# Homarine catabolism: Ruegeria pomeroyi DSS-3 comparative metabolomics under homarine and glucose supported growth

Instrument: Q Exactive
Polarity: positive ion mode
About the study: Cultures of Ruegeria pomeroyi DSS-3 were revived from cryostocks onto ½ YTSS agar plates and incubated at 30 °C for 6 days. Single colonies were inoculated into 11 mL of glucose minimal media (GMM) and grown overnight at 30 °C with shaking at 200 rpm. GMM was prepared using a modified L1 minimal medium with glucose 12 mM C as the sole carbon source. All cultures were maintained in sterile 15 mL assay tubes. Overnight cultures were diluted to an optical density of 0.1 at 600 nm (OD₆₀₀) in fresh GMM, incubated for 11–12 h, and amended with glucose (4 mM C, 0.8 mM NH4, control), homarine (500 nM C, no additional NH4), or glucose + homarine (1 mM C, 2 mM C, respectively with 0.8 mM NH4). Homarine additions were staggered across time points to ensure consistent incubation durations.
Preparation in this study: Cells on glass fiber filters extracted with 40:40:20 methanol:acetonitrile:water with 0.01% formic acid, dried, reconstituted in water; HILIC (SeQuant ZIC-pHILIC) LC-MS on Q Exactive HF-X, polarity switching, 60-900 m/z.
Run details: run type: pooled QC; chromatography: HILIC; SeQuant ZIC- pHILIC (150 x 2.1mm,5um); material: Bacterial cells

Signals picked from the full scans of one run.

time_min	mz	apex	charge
13.92	377.8818	3.0e4	-
13.92	417.8461	2.0e4	-
13.93	158.9125	5.7e4	-
13.93	372.9264	3.9e4	-
13.93	240.9058	2.8e4	-
13.93	396.9140	2.6e4	-
13.95	257.9324	9.8e4	-
13.95	138.0913	6.1e4	-
13.95	412.8910	2.2e4	-
13.97	487.9204	3.0e4	-
13.97	733.1074	2.0e4	-
13.97	176.9615	1.9e4	-
13.97	607.8694	1.7e4	-
13.98	470.8811	2.6e4	-
13.98	106.0528	1.7e4	-
14.00	141.0004	5.7e4	-
14.01	60.0582	1.8e5	-
14.01	215.0809	1.0e5	-
14.01	602.9142	2.7e4	-
14.01	635.1412	2.5e4	-
14.01	717.9083	1.9e4	-
14.01	128.0708	1.9e4	-
14.01	186.9558	1.9e4	-
14.03	277.1030	1.7e5	1
14.03	674.0733	4.8e4	1
14.05	191.1026	8.2e4	-
14.05	259.0920	3.6e4	-
14.06	669.0791	1.2e5	1
14.08	84.0643	1.6e5	-
14.08	307.0832	4.0e4	-
14.08	827.9458	2.8e4	-
14.08	673.0722	1.7e4	-
14.09	160.0185	2.0e4	-
14.11	711.1268	1.1e5	1
14.11	177.0452	3.3e4	-
14.11	246.0210	2.6e4	-
14.11	245.0250	2.4e4	-
14.13	202.9972	4.9e4	-
14.13	767.0464	3.0e4	-
14.13	292.0391	1.7e4	-
14.13	108.0577	1.7e4	-
14.14	60.0582	1.9e5	-
14.14	60.0674	3.2e4	-
14.14	106.0529	2.0e4	-
14.14	769.0410	2.0e4	-
14.16	317.9909	5.6e4	-
14.16	880.4884	4.9e4	-
14.16	596.9975	2.9e4	-
14.16	254.9729	2.5e4	-
14.16	580.9199	2.4e4	-
14.16	325.9990	2.3e4	-
14.16	440.9928	1.9e4	-
14.16	310.9526	1.6e4	-
14.16	882.4856	1.6e4	-
14.17	260.0012	2.1e5	-
14.17	232.9909	1.2e5	-
14.17	367.9709	8.9e4	-
14.17	597.9589	7.3e4	-
14.17	218.9747	6.3e4	-
14.17	364.0133	5.8e4	-
14.17	481.9035	5.4e4	-
14.17	366.9093	5.0e4	-
14.17	407.9360	4.1e4	-
14.17	462.9791	2.5e4	-
14.17	93.0453	2.4e4	-
14.17	232.9991	2.3e4	-
14.17	765.9934	2.0e4	-
14.17	695.9139	1.9e4	-
14.17	319.9879	1.7e4	-
14.17	393.9550	1.7e4	-
14.19	365.0106	1.9e5	-
14.19	575.9769	1.6e5	-
14.19	460.9827	1.1e5	-
14.19	249.0203	9.6e4	-
14.19	292.9419	8.4e4	-
14.19	333.9685	7.0e4	-
14.19	138.0914	7.0e4	-
14.19	116.0014	6.5e4	-
14.19	391.9584	6.3e4	-
14.19	465.9253	5.8e4	-
14.19	765.4944	5.6e4	1
14.19	235.9505	4.6e4	-
14.19	276.9644	4.5e4	-
14.19	650.5006	4.4e4	1
14.19	577.9733	4.2e4	-
14.19	711.9913	2.6e4	-
14.19	262.0343	2.6e4	-
14.19	111.0394	2.5e4	-
14.19	599.9550	2.2e4	-
14.19	467.9230	2.0e4	-
14.19	484.9613	1.9e4	-
14.19	151.0966	1.9e4	-
14.20	134.0273	7.1e4	-
14.20	134.0248	6.3e4	-
14.20	345.9885	6.0e4	-
14.20	712.9529	5.7e4	-
14.20	881.4871	3.9e4	-
14.20	596.8976	2.8e4	-
14.20	690.9710	2.7e4	-
14.20	154.0444	2.4e4	-
14.20	211.0051	2.2e4	-
14.20	231.9939	2.0e4	-
14.20	187.0003	2.0e4	-
14.22	244.0237	1.7e5	-
14.22	482.9650	7.5e4	-
14.22	179.0097	7.3e4	-
14.22	250.9878	4.7e4	-
14.22	153.9571	4.0e4	-
14.22	278.0118	2.7e4	-
14.22	711.8904	2.0e4	-
14.22	243.2068	1.7e4	-
14.22	261.0049	1.7e4	-
14.23	80.0501	1.0e5	-
14.23	268.9511	1.8e4	-
14.23	130.9666	1.7e4	-
14.25	221.0077	2.2e4	-
14.25	290.9618	1.8e4	-
14.26	236.9853	2.0e4	-
14.35	248.0765	4.3e4	-
14.35	256.2272	1.6e4	-
14.38	602.9143	3.3e4	-
14.38	717.9079	1.9e4	-
14.38	486.8585	1.6e4	-
14.40	215.0810	1.0e5	-
14.40	487.9206	3.3e4	-
14.40	176.9615	2.8e4	-
14.40	470.8809	2.6e4	-
14.42	257.9325	9.5e4	-
14.42	372.9264	3.4e4	-
14.42	377.8817	2.5e4	-
14.42	240.9059	2.4e4	-
14.42	412.8909	2.2e4	-
14.43	382.8369	4.4e4	-
14.43	396.9139	2.2e4	-
14.43	97.0653	1.8e4	-
14.43	492.8759	1.6e4	-
14.43	273.9063	1.6e4	-
14.45	398.8113	2.5e4	-
14.45	340.8651	2.5e4	-
14.45	417.8458	2.1e4	-
14.45	236.8899	1.8e4	-
14.45	190.9717	1.7e4	-
14.47	262.8879	2.1e5	-
14.47	158.9125	6.7e4	-
14.47	220.9159	5.2e4	-
14.47	322.9465	3.1e4	-
14.48	183.9652	1.3e5	-
14.48	278.8619	7.2e4	-
14.50	338.9240	4.2e4	-
14.50	297.0568	2.9e4	-
14.50	356.0758	2.7e4	-
14.50	264.8837	1.9e4	-
14.50	211.1693	1.9e4	-
14.50	300.8437	1.8e4	-
14.51	148.0605	2.0e5	1
14.51	297.8974	2.2e4	-
14.51	270.1482	2.1e4	-
14.51	198.9436	1.9e4	-
14.53	147.0765	3.4e4	-
14.53	284.8698	3.4e4	-
14.53	240.1425	1.9e4	-
14.53	319.8790	1.6e4	-
14.55	215.0162	2.7e4	-
14.57	205.9471	1.8e4	-
14.62	190.1074	1.1e5	-
14.62	224.9790	5.9e4	-
14.64	60.0582	1.5e5	-
14.65	318.8928	2.5e4	-
14.65	106.0526	2.0e4	-
14.68	262.8970	1.7e4	-
14.70	180.8944	7.1e4	-
14.72	240.9568	5.8e4	-
14.74	239.9229	5.0e4	-
14.74	223.9450	4.3e4	-
14.74	281.9832	2.7e4	-
14.75	105.0427	8.2e4	-
14.79	138.0913	6.0e4	-
14.82	60.0582	1.6e5	-
14.85	64.0165	2.0e5	-
14.85	88.0763	1.2e5	-
14.85	277.0973	2.0e4	-
14.87	234.0770	7.3e4	-
14.89	84.0643	1.2e5	-
14.91	87.0923	1.6e5	-
14.91	97.0765	9.9e4	-
14.91	111.0920	6.2e4	-
14.91	103.0870	4.4e4	-
14.91	117.1025	4.3e4	-
14.91	115.0869	3.4e4	-
14.91	145.0972	2.0e4	-
14.91	99.0922	1.8e4	-
14.91	131.0817	1.7e4	-
14.92	367.0941	2.8e4	-
14.94	261.1210	2.9e4	-
15.01	171.1380	1.8e4	-
15.03	105.0744	4.0e4	-
15.13	111.0687	3.1e4	-
15.21	166.9164	1.6e4	-
15.29	142.9481	5.7e4	-
15.29	140.9591	3.0e4	-
